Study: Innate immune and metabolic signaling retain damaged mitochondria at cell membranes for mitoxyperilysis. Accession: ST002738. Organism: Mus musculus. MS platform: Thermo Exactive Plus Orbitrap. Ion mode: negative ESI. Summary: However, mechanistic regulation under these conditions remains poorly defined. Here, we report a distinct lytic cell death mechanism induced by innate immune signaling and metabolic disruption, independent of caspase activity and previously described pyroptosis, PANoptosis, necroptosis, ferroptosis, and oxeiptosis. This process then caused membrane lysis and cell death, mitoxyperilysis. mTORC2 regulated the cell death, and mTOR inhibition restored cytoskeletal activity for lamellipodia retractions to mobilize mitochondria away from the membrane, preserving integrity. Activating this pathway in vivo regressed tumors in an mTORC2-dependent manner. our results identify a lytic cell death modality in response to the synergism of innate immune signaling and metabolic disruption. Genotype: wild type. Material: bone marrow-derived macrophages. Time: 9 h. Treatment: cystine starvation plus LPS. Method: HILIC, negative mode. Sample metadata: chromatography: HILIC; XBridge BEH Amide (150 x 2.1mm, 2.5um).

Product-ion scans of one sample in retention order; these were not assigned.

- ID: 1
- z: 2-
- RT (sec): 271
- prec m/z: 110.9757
m/z (Th)	Relative intensity
51.4288	7
54.0044	7
57.1355	6
58.8233	6
59.1850	8
61.9161	7
67.0101	8
75.8335	7
79.9571	87
84.8073	8
90.8245	10
95.9342	10
97.4481	10
107.2659	10
110.9758	999
114.3566	9
124.6640	8

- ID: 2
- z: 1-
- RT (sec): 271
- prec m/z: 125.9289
m/z (Th)	Relative intensity
51.6880	17
69.1586	16
73.7596	16
74.2033	15
91.6327	43
93.5961	16
101.9871	18
103.4768	17
125.9289	999

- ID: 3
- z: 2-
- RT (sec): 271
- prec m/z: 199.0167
m/z (Th)	Relative intensity
55.7081	23
63.5821	18
69.4139	21
73.5601	23
73.6139	20
77.1775	22
82.6987	21
83.6374	21
93.9078	23
96.9599	31
125.9878	150
126.9956	131
131.2649	25
136.2038	22
169.9774	57
170.9855	479
195.6971	23
199.0169	999

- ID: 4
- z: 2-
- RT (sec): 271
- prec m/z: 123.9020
m/z (Th)	Relative intensity
50.4342	7
55.1661	7
60.1781	7
63.1918	8
74.7673	7
76.3398	8
79.9570	35
88.9155	7
98.0160	8
99.8800	8
119.3436	9
123.9021	999

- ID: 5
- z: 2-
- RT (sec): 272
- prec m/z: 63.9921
m/z (Th)	Relative intensity
63.9620	6
63.9921	999

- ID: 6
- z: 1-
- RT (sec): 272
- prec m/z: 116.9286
m/z (Th)	Relative intensity
73.0291	8
99.9258	105
116.9286	999

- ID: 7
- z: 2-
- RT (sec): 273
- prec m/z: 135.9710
m/z (Th)	Relative intensity
50.1929	7
79.9570	5
80.9650	68
91.6334	9
105.9604	25
109.9421	24
126.5835	5
135.9710	999

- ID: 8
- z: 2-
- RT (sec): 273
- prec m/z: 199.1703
m/z (Th)	Relative intensity
88.0163	6
96.9600	11
105.5172	6
115.2470	5
125.9879	40
126.9956	40
157.7869	5
165.8714	6
169.9779	12
170.9855	120
180.3246	5
199.1705	999

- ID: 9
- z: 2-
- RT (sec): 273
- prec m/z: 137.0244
m/z (Th)	Relative intensity
79.9569	60
91.6334	34
93.0345	999
95.0501	20
137.0244	777

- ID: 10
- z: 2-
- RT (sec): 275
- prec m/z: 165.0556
m/z (Th)	Relative intensity
74.9903	45
91.0219	21
92.0266	34
93.0012	22
93.0344	50
121.0658	52
136.0166	65
137.0244	127
149.0096	999
165.0556	347

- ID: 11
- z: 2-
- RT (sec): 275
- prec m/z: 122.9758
m/z (Th)	Relative intensity
64.9698	12
79.9571	468
94.9808	435
122.9758	999

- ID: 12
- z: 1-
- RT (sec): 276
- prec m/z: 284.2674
m/z (Th)	Relative intensity
91.6337	15
284.2676	999

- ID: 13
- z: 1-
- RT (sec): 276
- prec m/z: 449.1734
m/z (Th)	Relative intensity
51.9887	121
70.0471	124
70.0730	134
71.9510	156
87.8863	140
179.0578	162
200.8939	155
237.0349	161
239.8727	161
283.2644	999
298.3313	199
340.9280	197
346.8973	174

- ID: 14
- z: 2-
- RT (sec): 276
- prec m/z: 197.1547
m/z (Th)	Relative intensity
51.5480	33
75.2032	32
76.1442	33
79.9570	54
82.8994	40
91.6314	71
91.6341	77
94.9807	155
96.4571	36
107.7062	34
134.8660	56
146.8121	37
154.9639	42
159.9773	39
160.3874	40
162.2671	45
197.1547	999
200.9010	45

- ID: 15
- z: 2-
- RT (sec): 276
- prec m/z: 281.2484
m/z (Th)	Relative intensity
53.7644	6
55.0665	6
60.5547	6
76.9349	7
89.6914	6
98.9836	6
115.8421	7
116.8084	7
122.8348	6
134.7930	7
149.6034	7
154.4489	7
160.3496	7
204.4327	6
218.9271	7
231.3141	7
270.6308	7
281.2486	999

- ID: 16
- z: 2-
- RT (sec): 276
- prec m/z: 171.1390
m/z (Th)	Relative intensity
50.9137	22
51.3721	19
52.6346	19
53.0092	20
56.3878	19
58.0834	19
70.6163	20
75.6145	21
79.9570	124
86.0371	20
90.6915	23
94.1484	21
105.5141	25
116.4184	25
117.2854	21
123.3084	28
171.1391	999
186.1541	25

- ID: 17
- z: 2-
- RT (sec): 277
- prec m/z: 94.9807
m/z (Th)	Relative intensity
52.6649	9
70.1894	9
71.1860	9
75.8329	11
78.2027	11
78.8207	10
79.9571	300
94.9808	999
98.4127	11
108.7262	11
114.5857	10

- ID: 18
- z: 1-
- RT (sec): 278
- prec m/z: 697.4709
m/z (Th)	Relative intensity
283.2642	999

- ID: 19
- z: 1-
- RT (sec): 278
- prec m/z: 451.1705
m/z (Th)	Relative intensity
61.9878	999
107.0941	771
140.0705	869
148.1333	784
184.8875	890
267.9464	851

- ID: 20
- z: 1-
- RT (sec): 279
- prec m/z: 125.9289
m/z (Th)	Relative intensity
50.9768	14
89.0758	15
125.9289	999

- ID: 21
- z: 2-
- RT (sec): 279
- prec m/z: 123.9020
m/z (Th)	Relative intensity
51.6297	9
52.3480	11
65.3938	12
68.5415	13
91.1090	12
91.6340	62
92.9433	13
123.9021	999

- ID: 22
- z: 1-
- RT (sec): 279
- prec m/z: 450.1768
m/z (Th)	Relative intensity
61.9878	999
63.0276	442
63.9703	547
76.0085	558
76.0104	524
170.8079	637
249.8683	619
354.0882	777

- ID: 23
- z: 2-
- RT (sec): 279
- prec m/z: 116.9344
m/z (Th)	Relative intensity
99.9258	550
116.9345	999

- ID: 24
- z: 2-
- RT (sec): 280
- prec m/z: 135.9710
m/z (Th)	Relative intensity
69.7794	5
80.9649	77
91.9245	6
105.9604	35
108.9260	5
109.9420	22
135.9711	999

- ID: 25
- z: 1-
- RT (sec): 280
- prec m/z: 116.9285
m/z (Th)	Relative intensity
99.9258	114
116.9286	999

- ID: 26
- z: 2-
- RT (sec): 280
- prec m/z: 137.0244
m/z (Th)	Relative intensity
79.9571	76
93.0345	999
95.0504	22
137.0244	792

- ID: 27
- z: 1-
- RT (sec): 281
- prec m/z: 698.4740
m/z (Th)	Relative intensity
283.2642	999
284.2675	697

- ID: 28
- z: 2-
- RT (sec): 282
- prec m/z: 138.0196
m/z (Th)	Relative intensity
50.8849	10
52.7662	10
53.6475	9
54.8635	10
58.6398	10
71.9727	12
94.0378	29
94.1408	12
108.0216	105
111.9376	15
120.9603	17
138.0197	999
152.6428	17

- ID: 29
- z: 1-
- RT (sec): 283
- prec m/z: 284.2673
m/z (Th)	Relative intensity
284.2676	999

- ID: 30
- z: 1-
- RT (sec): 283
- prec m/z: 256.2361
m/z (Th)	Relative intensity
256.2363	999

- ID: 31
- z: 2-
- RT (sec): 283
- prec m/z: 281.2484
m/z (Th)	Relative intensity
96.9601	6
132.7889	5
281.2485	999
291.3887	5

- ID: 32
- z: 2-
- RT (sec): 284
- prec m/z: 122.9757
m/z (Th)	Relative intensity
64.9697	32
79.9571	517
91.6334	19
94.9808	511
122.9758	999

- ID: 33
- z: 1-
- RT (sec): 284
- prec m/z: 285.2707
m/z (Th)	Relative intensity
51.0228	8
110.1088	9
185.2147	10
235.7348	12
239.0703	10
285.2708	999

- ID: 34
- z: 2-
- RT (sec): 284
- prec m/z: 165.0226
m/z (Th)	Relative intensity
67.2065	22
74.9904	28
78.9856	211
79.9570	262
80.9649	85
93.0346	34
94.9563	20
94.9808	268
118.2469	22
121.0296	49
121.0659	145
135.9832	21
136.0166	39
137.0245	78
149.0096	954
165.0227	999

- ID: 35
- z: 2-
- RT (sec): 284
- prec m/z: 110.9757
m/z (Th)	Relative intensity
51.8141	6
56.0310	6
56.4332	6
58.2593	6
59.8558	7
61.1625	6
67.9078	7
69.9235	6
71.9728	7
75.5941	7
78.8964	6
79.9571	72
95.9345	7
95.9524	10
110.9758	999
112.5764	8
114.0472	7
118.1409	7

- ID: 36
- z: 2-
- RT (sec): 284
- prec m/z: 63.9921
m/z (Th)	Relative intensity
63.9619	18
63.9921	999

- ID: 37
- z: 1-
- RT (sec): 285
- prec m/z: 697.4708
m/z (Th)	Relative intensity
283.2643	999

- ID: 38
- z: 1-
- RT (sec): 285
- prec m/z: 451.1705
m/z (Th)	Relative intensity
50.9949	322
53.0702	330
54.0146	367
57.0337	338
61.9878	999
69.0000	369
75.9175	393
79.9564	468
116.1259	449
125.0657	439
182.9950	470
235.2389	479
245.8892	466
262.0970	463
274.3225	463
386.3897	557
403.1445	510

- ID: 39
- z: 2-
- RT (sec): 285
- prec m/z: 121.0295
m/z (Th)	Relative intensity
62.7731	6
72.0284	5
74.3402	5
76.9699	10
78.7201	5
82.3708	7
91.6335	7
92.0268	6
93.0346	13
121.0296	999
132.9505	6
134.4723	6
135.8266	6

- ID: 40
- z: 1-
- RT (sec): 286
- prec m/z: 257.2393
m/z (Th)	Relative intensity
61.8929	6
87.9742	7
181.8041	7
257.2393	999

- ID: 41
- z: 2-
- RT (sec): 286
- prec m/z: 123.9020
m/z (Th)	Relative intensity
51.3423	8
51.3534	7
52.9997	9
62.8039	7
71.1742	8
79.9571	17
87.3807	8
87.9602	8
93.2466	8
103.5614	9
120.5500	9
123.9021	999

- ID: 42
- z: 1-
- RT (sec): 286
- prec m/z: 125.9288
m/z (Th)	Relative intensity
54.7045	12
56.4976	15
56.7319	13
63.2247	14
64.5683	14
70.4916	17
71.2533	15
72.2783	13
82.0217	14
89.3541	16
91.6339	17
91.7141	13
97.4594	16
103.4581	17
125.9289	999

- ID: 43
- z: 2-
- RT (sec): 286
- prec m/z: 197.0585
m/z (Th)	Relative intensity
70.4199	355
71.7080	379
72.6947	337
75.2382	383
78.9855	439
79.4230	376
79.7503	362
79.9570	629
87.5524	375
94.9807	999
107.4935	363
112.0160	431
138.9252	440
173.2115	427
181.1414	417
215.9191	407

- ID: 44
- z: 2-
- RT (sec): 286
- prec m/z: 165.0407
m/z (Th)	Relative intensity
71.2064	21
76.7300	22
78.9856	364
79.9571	565
80.9649	159
93.0345	48
94.9808	431
121.0295	157
121.0659	214
121.9136	24
127.8971	27
128.1532	21
135.8057	21
137.0245	80
145.1925	21
149.0096	999
165.0410	342
168.9788	22

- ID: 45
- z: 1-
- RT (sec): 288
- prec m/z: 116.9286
m/z (Th)	Relative intensity
99.9258	114
116.9286	999

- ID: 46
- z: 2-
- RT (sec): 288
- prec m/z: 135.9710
m/z (Th)	Relative intensity
79.9571	6
80.9649	71
91.6333	7
105.9604	19
109.9420	22
135.9711	999

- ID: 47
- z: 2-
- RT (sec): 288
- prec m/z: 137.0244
m/z (Th)	Relative intensity
64.9698	24
71.4354	20
79.9570	135
91.1378	20
91.6320	24
93.0345	999
132.0829	20
137.0245	902
156.3415	21

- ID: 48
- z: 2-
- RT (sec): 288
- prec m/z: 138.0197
m/z (Th)	Relative intensity
53.3840	13
53.3976	13
63.3104	13
63.9977	12
66.9002	13
67.0947	16
70.5857	16
75.1542	13
78.9519	14
81.2842	13
94.0379	55
100.3830	12
108.0216	104
111.9377	35
123.9065	19
132.7420	16
138.0198	999
158.7739	14

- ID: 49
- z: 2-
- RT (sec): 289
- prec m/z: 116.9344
m/z (Th)	Relative intensity
99.9258	903
116.9344	999

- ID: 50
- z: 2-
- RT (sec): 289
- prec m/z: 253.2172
m/z (Th)	Relative intensity
59.8385	13
71.9372	12
75.6041	13
83.3252	11
91.2863	13
95.0266	12
96.9600	15
112.7779	11
114.4251	14
117.7044	12
163.7850	14
188.3846	15
192.0000	15
248.5838	15
253.2173	999
262.8568	16
272.7367	14

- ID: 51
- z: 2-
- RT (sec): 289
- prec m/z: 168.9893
m/z (Th)	Relative intensity
53.2864	101
54.8163	92
58.6345	89
60.3135	84
63.4506	87
65.2731	87
66.8184	104
76.9162	102
78.4800	91
88.8960	107
90.0003	103
90.2915	104
91.6316	124
94.7556	107
101.4530	94
127.3843	102
168.9898	999

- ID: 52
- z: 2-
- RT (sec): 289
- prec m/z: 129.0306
m/z (Th)	Relative intensity
54.0928	95
63.7653	91
74.8774	90
74.9101	105
85.0293	999
119.4391	129
123.7053	98
130.5751	108
145.0058	119

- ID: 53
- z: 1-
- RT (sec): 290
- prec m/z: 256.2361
m/z (Th)	Relative intensity
256.2364	999

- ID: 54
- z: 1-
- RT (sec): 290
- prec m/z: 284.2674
m/z (Th)	Relative intensity
284.2677	999

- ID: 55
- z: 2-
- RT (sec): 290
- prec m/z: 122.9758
m/z (Th)	Relative intensity
64.9697	20
79.9571	459
94.9808	424
122.9759	999

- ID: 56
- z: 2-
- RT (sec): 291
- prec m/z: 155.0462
m/z (Th)	Relative intensity
91.6341	5
95.0502	21
96.9601	20
111.0272	5
113.0610	41
123.0201	7
128.0352	7
137.0609	7
140.0227	123
155.0463	999
173.5763	5

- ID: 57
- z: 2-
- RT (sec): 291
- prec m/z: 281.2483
m/z (Th)	Relative intensity
66.7721	10
79.9570	13
87.1613	14
87.3330	11
88.5666	13
91.6315	15
91.6340	19
98.1923	11
108.4746	11
115.1514	12
121.3806	11
144.3476	16
165.2992	11
167.2327	12
195.0004	13
255.6991	15
281.2486	999
301.4407	13

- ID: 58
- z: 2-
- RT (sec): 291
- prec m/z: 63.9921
m/z (Th)	Relative intensity
63.9620	8
63.9921	999

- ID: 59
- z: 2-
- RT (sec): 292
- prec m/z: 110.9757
m/z (Th)	Relative intensity
61.7651	9
78.9189	8
79.9571	77
90.2534	8
90.8206	9
95.9344	13
95.9521	16
99.5299	8
110.9758	999

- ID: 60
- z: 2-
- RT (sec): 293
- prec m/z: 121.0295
m/z (Th)	Relative intensity
52.2442	6
53.7081	6
56.5260	6
58.6201	6
60.5474	6
65.4527	6
67.6836	6
68.3250	6
80.6274	6
83.6193	7
88.4131	7
93.0346	10
100.2565	8
121.0295	999

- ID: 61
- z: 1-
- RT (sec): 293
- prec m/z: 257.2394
m/z (Th)	Relative intensity
74.1088	6
178.2031	8
208.1181	7
246.1585	6
257.2392	999

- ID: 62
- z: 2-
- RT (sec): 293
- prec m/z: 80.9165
m/z (Th)	Relative intensity
80.9166	999
80.9650	23

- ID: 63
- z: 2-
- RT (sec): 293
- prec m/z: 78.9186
m/z (Th)	Relative intensity
63.9619	6
78.9186	999

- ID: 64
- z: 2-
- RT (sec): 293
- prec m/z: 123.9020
m/z (Th)	Relative intensity
52.2562	8
55.1788	9
58.2247	9
71.1087	8
76.5097	8
79.0172	9
79.7872	8
79.8247	9
79.9571	9
81.0213	9
123.9021	999
129.1790	10

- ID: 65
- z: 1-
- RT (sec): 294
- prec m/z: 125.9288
m/z (Th)	Relative intensity
60.0541	12
86.9930	13
101.0587	14
108.1220	13
125.9289	999

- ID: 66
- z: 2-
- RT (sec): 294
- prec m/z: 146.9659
m/z (Th)	Relative intensity
53.9636	23
61.9878	999
74.9097	26
76.9266	24
80.4913	24
86.3964	24
87.3876	22
87.5611	25
90.0325	31
91.6329	211
93.3420	25
99.1175	25
99.8791	25
101.9017	26
114.7466	29
116.9811	26
123.2966	26
156.8356	25

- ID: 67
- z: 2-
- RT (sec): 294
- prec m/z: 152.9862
m/z (Th)	Relative intensity
53.2462	40
55.5762	41
59.2484	37
60.0509	42
64.7504	40
71.5419	49
76.9699	65
78.4555	40
79.9571	314
80.9649	45
88.5247	41
96.0732	42
96.9602	94
120.9602	895
152.9864	999
155.3825	46

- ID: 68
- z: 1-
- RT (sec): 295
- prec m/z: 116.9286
m/z (Th)	Relative intensity
99.9258	109
116.9286	999

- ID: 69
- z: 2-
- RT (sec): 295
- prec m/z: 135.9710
m/z (Th)	Relative intensity
80.9649	54
105.9605	10
109.9419	24
135.9710	999

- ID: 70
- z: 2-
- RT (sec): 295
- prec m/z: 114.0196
m/z (Th)	Relative intensity
50.1154	6
59.7056	7
60.3307	6
61.5353	6
63.8170	6
63.8187	6
64.6477	7
66.3975	7
74.8578	6
75.8804	7
82.0286	7
83.5073	7
86.0246	16
91.6974	7
109.7630	7
109.9869	8
110.7741	9
114.0197	999

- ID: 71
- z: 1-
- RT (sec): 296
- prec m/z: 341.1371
m/z (Th)	Relative intensity
57.0340	429
64.8959	444
91.0229	425
113.0611	682
123.1466	424
154.9060	415
219.1252	546
267.1237	999
270.9625	470
301.3200	488

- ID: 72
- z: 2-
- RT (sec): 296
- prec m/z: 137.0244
m/z (Th)	Relative intensity
79.9570	103
93.0345	999
137.0245	879

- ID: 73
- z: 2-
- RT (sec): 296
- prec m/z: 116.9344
m/z (Th)	Relative intensity
91.6336	43
99.9258	803
116.9345	999

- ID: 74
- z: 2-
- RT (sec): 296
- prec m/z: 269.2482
m/z (Th)	Relative intensity
55.5805	17
56.7521	17
63.6330	16
70.7019	17
75.4998	17
75.8444	16
80.8840	20
95.2008	17
96.8833	21
101.6444	21
110.9502	18
121.3006	20
124.9704	21
129.0561	86
129.3762	17
131.5060	20
161.9313	20
269.2486	999
